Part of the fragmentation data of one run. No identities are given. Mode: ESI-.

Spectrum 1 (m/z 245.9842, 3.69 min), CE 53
-----
58.6771; 6,
61.9883; 100,
84.5264; 6,
86.3751; 6,
91.9909; 34,
105.3681; 7,
117.2599; 7
-----

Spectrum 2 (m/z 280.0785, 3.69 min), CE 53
-----
61.9883; 100,
69.8957; 12,
101.1170; 13,
230.2209; 17
-----

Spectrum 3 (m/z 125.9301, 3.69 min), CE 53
-----
50.4158; 83,
51.4582; 75,
54.2830; 83,
65.3910; 77,
66.2409; 90,
69.5267; 83,
74.0997; 83,
87.5077; 92,
91.0684; 90,
95.5059; 100,
108.9117; 94
-----

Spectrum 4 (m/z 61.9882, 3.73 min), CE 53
-----
61.9883; 100
-----

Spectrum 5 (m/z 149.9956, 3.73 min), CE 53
-----
53.0803; 21,
54.0721; 20,
106.0061; 73,
149.9955; 100
-----

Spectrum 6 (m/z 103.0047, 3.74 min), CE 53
-----
59.0139; 100,
61.9885; 13,
103.0048; 7
-----

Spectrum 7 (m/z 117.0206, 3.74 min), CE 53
-----
73.0298; 100,
91.9905; 11,
99.0098; 11,
117.0209; 23
-----

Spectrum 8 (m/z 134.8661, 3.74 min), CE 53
-----
63.8942; 5,
65.0145; 8,
73.0787; 6,
78.0555; 6,
89.0252; 22,
91.9915; 32,
92.0262; 15,
92.9602; 7,
99.9269; 8,
134.8670; 100
-----

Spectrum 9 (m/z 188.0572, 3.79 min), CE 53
-----
59.0138; 45,
61.9883; 64,
102.0575; 83,
128.0368; 100,
141.8702; 41
-----

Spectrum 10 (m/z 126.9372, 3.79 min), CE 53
-----
50.8236; 7,
59.1563; 9,
63.4078; 8,
71.3679; 8,
82.9465; 100,
88.7438; 9,
95.3005; 9,
105.0848; 10,
108.6343; 10
-----

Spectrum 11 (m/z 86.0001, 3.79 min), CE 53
-----
55.3669; 100
-----

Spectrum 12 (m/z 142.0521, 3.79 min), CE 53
-----
58.0297; 29,
79.9193; 30,
91.9892; 100,
99.9270; 83,
100.0415; 92
-----

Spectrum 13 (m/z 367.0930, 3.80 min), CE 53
-----
61.9884; 77,
68.9958; 100,
71.9585; 29,
78.9855; 27,
79.9025; 27,
91.9908; 94,
97.0226; 31,
99.0572; 37,
165.0078; 33,
238.7400; 33,
304.0992; 47
-----

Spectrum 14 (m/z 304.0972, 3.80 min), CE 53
-----
68.0754; 56,
99.0575; 100,
152.0704; 74,
285.6940; 64
-----

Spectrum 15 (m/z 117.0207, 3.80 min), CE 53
-----
50.6410; 49,
53.2695; 42,
73.4054; 50,
77.4500; 53,
91.9896; 100,
104.1718; 49
-----

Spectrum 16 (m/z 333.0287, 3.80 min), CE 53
-----
91.9887; 36,
133.0306; 100,
161.0259; 34,
227.1323; 23,
253.0731; 30
-----

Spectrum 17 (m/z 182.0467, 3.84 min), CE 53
-----
68.9960; 35,
91.9938; 89,
108.0474; 100,
138.0577; 63
-----

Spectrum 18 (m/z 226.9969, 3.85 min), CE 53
-----
54.7248; 38,
66.7452; 40,
83.7134; 40,
91.2985; 43,
91.9881; 100,
91.9940; 98,
99.7693; 39,
122.4678; 44,
225.3087; 47
-----

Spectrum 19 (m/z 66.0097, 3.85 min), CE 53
-----
50.4556; 2,
53.6067; 1,
54.2520; 2,
56.5402; 1,
66.0098; 100
-----

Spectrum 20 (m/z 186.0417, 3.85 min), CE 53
-----
54.1014; 25,
58.6374; 25,
65.9948; 30,
70.7832; 26,
91.9905; 29,
92.2621; 31,
100.0415; 100,
106.6548; 30,
113.8258; 28,
138.5475; 28,
154.2598; 30
-----

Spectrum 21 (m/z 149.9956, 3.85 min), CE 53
-----
64.7968; 44,
73.8178; 45,
91.9911; 100,
101.7886; 48
-----

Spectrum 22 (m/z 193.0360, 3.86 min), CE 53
-----
80.0109; 58,
91.9934; 100,
96.9110; 63,
97.9937; 71
-----

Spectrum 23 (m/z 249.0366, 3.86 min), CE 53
-----
59.1847; 25,
61.9885; 100,
64.3584; 34,
91.9908; 79,
100.0417; 66,
107.3407; 33,
133.4912; 37
-----

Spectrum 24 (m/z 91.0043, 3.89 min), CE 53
-----
50.1695; 100
-----

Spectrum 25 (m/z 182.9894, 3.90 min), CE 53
-----
68.9959; 100,
112.9872; 25
-----

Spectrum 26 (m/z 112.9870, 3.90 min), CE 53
-----
68.9958; 100,
112.9871; 4
-----

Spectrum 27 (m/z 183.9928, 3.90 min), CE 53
-----
54.0111; 4,
68.9959; 100,
69.9993; 46,
112.9871; 6,
113.9905; 19,
118.9076; 5
-----

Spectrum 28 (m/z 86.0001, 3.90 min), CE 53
-----
71.5060; 7,
86.0002; 100
-----

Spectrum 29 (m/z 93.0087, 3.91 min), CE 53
-----
50.0474; 23,
56.9131; 26,
65.0146; 96,
65.9986; 41,
93.0104; 100
-----

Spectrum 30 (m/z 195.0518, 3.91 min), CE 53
-----
59.0138; 42,
71.0143; 38,
72.8958; 37,
89.0255; 48,
91.9880; 80,
91.9939; 100,
108.1457; 41
-----

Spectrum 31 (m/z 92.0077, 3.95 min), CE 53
-----
50.0097; 66,
56.1265; 91,
58.5566; 91,
78.5244; 100,
80.5680; 76
-----

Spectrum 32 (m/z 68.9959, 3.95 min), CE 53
-----
53.5246; 86,
53.7686; 100,
58.2771; 85
-----

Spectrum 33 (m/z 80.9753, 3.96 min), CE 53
-----
54.1390; 78,
56.6444; 94,
71.1490; 100,
76.5277; 93
-----

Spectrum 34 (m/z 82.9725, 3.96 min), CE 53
-----
60.2615; 99,
61.0694; 91,
69.3254; 100
-----

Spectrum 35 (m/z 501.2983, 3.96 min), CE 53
-----
64.0409; 2,
79.9578; 31,
80.9656; 4,
81.9537; 75,
81.9620; 10,
82.9615; 10,
82.9695; 3,
91.9893; 8,
91.9952; 4,
108.9779; 7,
126.0046; 3,
129.8282; 2,
262.0038; 3,
289.6804; 2,
439.0788; 3,
479.7298; 3,
501.2925; 100
-----

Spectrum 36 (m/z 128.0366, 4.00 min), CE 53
-----
59.0821; 19,
91.9905; 24,
100.0483; 24,
128.0364; 100
-----

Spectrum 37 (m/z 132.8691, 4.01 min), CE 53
-----
56.0613; 8,
68.9958; 100,
112.9871; 17,
132.8694; 68
-----

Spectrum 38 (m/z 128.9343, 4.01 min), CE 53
-----
73.0620; 30,
79.0088; 29,
79.9586; 30,
84.9440; 100,
91.9897; 72
-----

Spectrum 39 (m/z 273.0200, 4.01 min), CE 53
-----
68.9960; 100,
78.0018; 28,
89.0254; 37,
91.9906; 30,
98.8935; 32,
175.1628; 38
-----

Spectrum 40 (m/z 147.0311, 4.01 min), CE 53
-----
63.3790; 69,
63.9004; 82,
82.7367; 81,
86.7265; 86,
100.6430; 78,
129.0209; 100
-----

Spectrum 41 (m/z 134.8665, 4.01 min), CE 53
-----
65.0148; 22,
72.0943; 18,
89.0249; 46,
91.9883; 45,
91.9942; 33,
92.0261; 34,
134.8669; 100
-----

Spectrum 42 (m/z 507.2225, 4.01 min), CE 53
-----
83.9174; 36,
91.9910; 53,
195.1277; 40,
196.0201; 35,
286.1407; 39,
331.1916; 100,
468.6765; 39,
507.2271; 84
-----

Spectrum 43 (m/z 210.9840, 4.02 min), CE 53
-----
51.2901; 57,
66.2860; 55,
71.3272; 68,
85.0480; 60,
91.9923; 100,
169.8435; 81,
170.3948; 67
-----

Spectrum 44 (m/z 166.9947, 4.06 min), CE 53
-----
51.5862; 20,
53.3538; 23,
55.1541; 22,
58.5268; 22,
65.6331; 28,
67.2068; 27,
68.9959; 100,
80.0885; 27,
86.0460; 28,
101.3607; 33,
110.2064; 27,
135.5067; 31
-----

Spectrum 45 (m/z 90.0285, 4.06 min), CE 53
-----
50.8250; 27,
53.2000; 25,
53.4600; 27,
54.2248; 28,
72.4808; 28,
83.6421; 30,
90.0289; 100
-----

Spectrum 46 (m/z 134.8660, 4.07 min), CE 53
-----
61.9607; 13,
63.9565; 16,
84.0443; 14,
89.0251; 58,
91.9899; 73,
92.0263; 36,
134.8673; 100
-----

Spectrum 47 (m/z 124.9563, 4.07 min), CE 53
-----
56.2444; 10,
57.1682; 11,
61.7575; 9,
70.4956; 12,
79.9580; 10,
83.6648; 11,
84.6032; 11,
88.3265; 10,
91.9902; 19,
96.9611; 100,
103.5182; 12
-----

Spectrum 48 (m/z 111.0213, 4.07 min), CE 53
-----
58.9341; 91,
63.0196; 96,
70.7604; 90,
74.1201; 86,
96.5710; 100
-----

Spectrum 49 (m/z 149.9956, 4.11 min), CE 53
-----
57.9870; 33,
106.0059; 77,
112.0521; 37,
149.9960; 100
-----

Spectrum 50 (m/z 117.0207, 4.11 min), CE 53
-----
56.8937; 3,
73.0297; 100,
75.0744; 4,
99.0100; 8,
117.0212; 24
-----

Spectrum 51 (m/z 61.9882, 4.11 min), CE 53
-----
61.9884; 100
-----

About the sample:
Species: Mus musculus
Acquired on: Thermo Q Exactive Orbitrap
Preparation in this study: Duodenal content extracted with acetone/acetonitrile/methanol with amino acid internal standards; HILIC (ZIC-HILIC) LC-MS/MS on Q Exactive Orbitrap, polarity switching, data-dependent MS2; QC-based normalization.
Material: duodenum intestinal content
Time: 4 h after injection
Treatment: vehicle (saline)
Sample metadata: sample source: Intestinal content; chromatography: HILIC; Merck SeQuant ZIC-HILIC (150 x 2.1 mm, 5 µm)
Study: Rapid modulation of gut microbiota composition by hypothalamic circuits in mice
